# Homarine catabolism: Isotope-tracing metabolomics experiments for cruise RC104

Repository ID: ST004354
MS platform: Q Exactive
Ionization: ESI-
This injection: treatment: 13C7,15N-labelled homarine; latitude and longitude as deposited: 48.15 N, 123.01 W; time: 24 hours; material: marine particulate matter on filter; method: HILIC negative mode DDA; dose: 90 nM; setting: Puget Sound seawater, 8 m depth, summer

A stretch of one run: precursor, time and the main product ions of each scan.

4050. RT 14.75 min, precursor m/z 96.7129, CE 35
m/z,intensidad
79.9562,100

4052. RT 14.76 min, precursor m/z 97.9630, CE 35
m/z,intensidad
80.9555,22
80.9604,3
81.9519,8
97.9629,100

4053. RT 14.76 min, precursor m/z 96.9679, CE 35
m/z,intensidad
79.9562,100

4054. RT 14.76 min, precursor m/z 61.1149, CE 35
m/z,intensidad
60.9919,100

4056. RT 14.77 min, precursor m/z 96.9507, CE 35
m/z,intensidad
79.9562,100

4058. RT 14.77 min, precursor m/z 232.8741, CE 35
m/z,intensidad
96.9589,47
152.9167,100
170.9274,10
232.8741,50

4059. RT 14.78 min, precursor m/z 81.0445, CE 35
m/z,intensidad
64.0181,5
65.0133,16
79.0039,1
81.0446,100

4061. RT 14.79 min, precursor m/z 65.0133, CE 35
m/z,intensidad
50.9662,1
65.0133,100

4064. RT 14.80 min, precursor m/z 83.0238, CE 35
m/z,intensidad
56.0003,1
65.0132,1
69.9367,1
73.0494,1
83.0239,100

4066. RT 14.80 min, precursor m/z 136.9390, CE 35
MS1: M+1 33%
m/z,intensidad
79.9561,1
93.0333,1
136.9391,100

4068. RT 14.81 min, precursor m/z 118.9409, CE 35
m/z,intensidad
95.9511,30
118.9410,100

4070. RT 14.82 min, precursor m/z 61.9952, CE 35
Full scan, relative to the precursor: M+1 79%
m/z,intensidad
61.9872,100
61.9952,32

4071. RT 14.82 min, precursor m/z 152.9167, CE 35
m/z,intensidad
152.9167,100

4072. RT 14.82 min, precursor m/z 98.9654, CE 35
m/z,intensidad
81.9520,23
98.9629,100

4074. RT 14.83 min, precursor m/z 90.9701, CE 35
m/z,intensidad
50.0024,14
56.9638,1
59.9661,3
61.0421,1
64.0181,4
65.0133,1
74.9896,18
75.9611,2
76.0426,1
90.9702,100

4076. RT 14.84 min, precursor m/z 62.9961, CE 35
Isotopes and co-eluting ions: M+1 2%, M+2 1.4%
m/z,intensidad
62.9962,100

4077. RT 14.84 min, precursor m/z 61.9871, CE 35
m/z,intensidad
61.9872,100
61.9952,30

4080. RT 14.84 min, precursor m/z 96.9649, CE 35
m/z,intensidad
79.9562,100

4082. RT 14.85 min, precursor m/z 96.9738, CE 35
m/z,intensidad
79.9561,100

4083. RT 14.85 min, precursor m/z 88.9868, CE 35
m/z,intensidad
59.0127,5
60.9919,100
64.0623,4
88.9868,65

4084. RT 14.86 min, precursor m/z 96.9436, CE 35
m/z,intensidad
79.9561,100

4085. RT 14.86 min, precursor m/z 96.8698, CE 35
m/z,intensidad
79.9561,100

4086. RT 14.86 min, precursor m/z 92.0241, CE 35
m/z,intensidad
50.0024,6
65.0133,100
92.0242,74

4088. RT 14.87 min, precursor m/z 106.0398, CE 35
m/z,intensidad
50.9309,1
59.9953,1
64.0181,11
65.0134,17
106.0400,100

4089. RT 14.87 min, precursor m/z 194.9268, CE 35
m/z,intensidad
96.9590,100

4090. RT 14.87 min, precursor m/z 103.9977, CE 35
m/z,intensidad
60.0079,100
63.9610,5
69.9827,5
100.9894,4

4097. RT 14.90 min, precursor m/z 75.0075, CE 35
m/z,intensidad
50.5704,3
59.0364,3
59.9661,18
66.2780,3
72.9919,4
75.0076,100

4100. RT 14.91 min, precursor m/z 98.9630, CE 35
m/z,intensidad
81.9520,100

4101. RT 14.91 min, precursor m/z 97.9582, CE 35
m/z,intensidad
80.9556,4
80.9604,1
81.9519,2
97.9584,100

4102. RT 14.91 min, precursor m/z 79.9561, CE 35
m/z,intensidad
79.9561,100

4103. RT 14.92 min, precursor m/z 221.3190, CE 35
m/z,intensidad
72.0855,22
98.9547,76
123.0556,23
148.9538,100
163.0728,23
195.0858,21
218.2740,98

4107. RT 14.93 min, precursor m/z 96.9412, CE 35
m/z,intensidad
79.9562,100

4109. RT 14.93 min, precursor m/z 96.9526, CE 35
m/z,intensidad
79.9561,100

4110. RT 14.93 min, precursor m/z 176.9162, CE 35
m/z,intensidad
96.9589,100
176.9162,4

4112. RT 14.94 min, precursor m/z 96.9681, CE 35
m/z,intensidad
79.9562,100

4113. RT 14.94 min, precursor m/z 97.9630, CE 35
m/z,intensidad
80.9556,25
80.9600,4
81.9520,9
97.9629,100

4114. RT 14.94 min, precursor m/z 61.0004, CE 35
m/z,intensidad
60.9919,100

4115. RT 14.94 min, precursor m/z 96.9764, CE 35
m/z,intensidad
79.9561,100

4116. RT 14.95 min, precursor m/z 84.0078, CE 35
m/z,intensidad
57.3563,94
67.2701,90
73.2173,92
76.4486,100

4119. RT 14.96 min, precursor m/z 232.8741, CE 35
m/z,intensidad
96.9589,44
152.9167,100
170.9274,11
232.8741,51
